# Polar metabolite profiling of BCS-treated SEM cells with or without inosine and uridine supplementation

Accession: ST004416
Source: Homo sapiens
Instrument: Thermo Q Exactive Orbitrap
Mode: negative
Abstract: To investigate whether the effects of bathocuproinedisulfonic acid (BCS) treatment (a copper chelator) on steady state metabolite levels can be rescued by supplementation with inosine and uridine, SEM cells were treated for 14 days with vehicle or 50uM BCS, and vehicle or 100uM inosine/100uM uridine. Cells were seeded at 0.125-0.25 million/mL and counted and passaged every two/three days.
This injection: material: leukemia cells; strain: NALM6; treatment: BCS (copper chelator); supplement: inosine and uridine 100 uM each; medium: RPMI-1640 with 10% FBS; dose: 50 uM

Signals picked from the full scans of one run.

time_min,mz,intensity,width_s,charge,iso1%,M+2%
5.78,172.027,4.7e5,5,-,-,-
5.78,151.995,2.9e5,9,-,-,-
5.78,197.738,2.8e5,5,-,-,-
5.80,112.014,4.2e5,13,-,-,-
5.80,234.985,3.5e5,7,-,-,-
5.84,134.008,3.7e5,15,-,-,-
5.86,758.969,1.4e6,61,-,-,-
5.86,154.016,1.3e6,81,-,-,-
5.86,380.985,4.3e5,14,-,-,-
5.86,137.106,3.6e5,28,-,-,-
5.87,142.016,5.0e5,26,-,-,-
5.87,175.486,4.5e5,15,-,-,-
5.89,379.978,4.6e5,22,-,-,-
5.89,111.996,3.8e5,29,-,-,-
5.89,209.031,3.6e5,12,-,-,-
5.91,108.004,3.6e5,9,-,-,-
5.91,122.989,3.0e5,9,-,-,-
5.91,121.001,2.5e5,15,-,-,-
5.93,110.026,5.0e5,20,-,-,-
5.93,378.970,4.8e5,8,-,-,-
5.93,229.016,3.7e5,14,-,-,-
5.93,129.023,3.6e5,6,-,-,-
5.93,78.906,1.9e5,10,-,-,-
5.95,822.913,5.8e5,14,-,-,-
5.97,242.176,2.9e5,16,-,-,-
5.97,91.029,2.6e5,10,-,-,-
6.01,306.967,9.5e5,25,-,-,-
6.01,292.965,5.9e5,13,-,-,-
6.01,187.043,5.3e5,29,-,-,-
6.01,294.993,4.0e5,11,-,-,-
6.01,338.958,3.9e5,16,-,-,-
6.01,394.900,3.9e5,9,-,-,-
6.01,169.997,3.6e5,7,-,-,-
6.03,120.071,7.1e5,15,-,-,-
6.03,828.896,4.4e5,28,-,-,-
6.03,141.019,3.5e5,26,-,-,-
6.03,394.892,3.2e5,12,-,-,-
6.05,339.201,3.7e5,6,-,-,-
6.07,395.167,1.4e6,10,-,-,-
6.07,815.922,4.2e5,22,-,-,-
